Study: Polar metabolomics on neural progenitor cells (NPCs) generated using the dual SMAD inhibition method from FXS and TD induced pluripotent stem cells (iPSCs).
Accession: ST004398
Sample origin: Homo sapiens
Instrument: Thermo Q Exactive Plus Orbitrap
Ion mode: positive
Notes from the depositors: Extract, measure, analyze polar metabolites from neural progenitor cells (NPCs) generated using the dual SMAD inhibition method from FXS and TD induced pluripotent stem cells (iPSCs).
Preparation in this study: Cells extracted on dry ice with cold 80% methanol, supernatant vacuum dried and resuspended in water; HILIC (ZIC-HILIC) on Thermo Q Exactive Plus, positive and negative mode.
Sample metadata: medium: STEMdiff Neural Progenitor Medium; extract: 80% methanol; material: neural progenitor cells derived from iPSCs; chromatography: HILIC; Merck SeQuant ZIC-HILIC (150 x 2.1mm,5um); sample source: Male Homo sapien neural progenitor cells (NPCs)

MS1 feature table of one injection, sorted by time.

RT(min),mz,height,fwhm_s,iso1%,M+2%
6.89,199.169,5.9e4,29,-,-
6.89,284.961,5.7e4,14,-,-
6.89,152.107,4.8e4,9,-,-
6.89,124.044,4.7e4,31,-,-
6.92,118.123,6.6e5,19,-,-
6.92,141.051,1.7e5,40,-,-
6.92,229.154,1.6e5,14,-,-
6.92,246.040,6.5e4,14,-,-
6.92,133.105,5.3e4,43,-,-
6.92,168.113,5.2e4,27,-,-
6.92,113.091,5.0e4,10,-,-
6.94,144.927,1.8e5,23,-,-
6.94,120.972,6.4e4,11,-,-
6.94,120.056,5.7e4,14,-,-
6.96,224.058,4.6e5,17,-,-
6.96,122.006,1.1e5,27,-,-
6.96,106.087,5.8e4,36,-,-
6.96,154.990,5.3e4,19,-,-
6.96,78.956,4.5e4,9,-,-
6.99,233.063,3.0e5,16,-,-
6.99,255.101,1.5e5,11,-,-
6.99,97.992,1.4e5,91,-,-
6.99,343.234,1.4e5,14,-,-
6.99,277.082,1.0e5,10,-,-
6.99,135.067,7.6e4,59,-,-
6.99,186.944,7.2e4,20,-,-
6.99,417.209,6.5e4,10,-,-
6.99,300.158,6.3e4,7,-,-
6.99,161.082,6.1e4,50,-,-
6.99,365.105,5.9e4,37,-,-
6.99,76.076,5.9e4,57,-,-
6.99,159.149,5.8e4,11,-,-
6.99,377.229,5.8e4,31,-,-
6.99,132.077,5.2e4,13,-,-
7.01,360.179,9.4e4,14,-,-
7.01,166.064,9.4e4,37,-,-
7.01,157.170,7.5e4,27,-,-
7.01,333.169,7.5e4,14,-,-
7.01,235.129,6.3e4,7,-,-
7.01,230.113,5.8e4,16,-,-
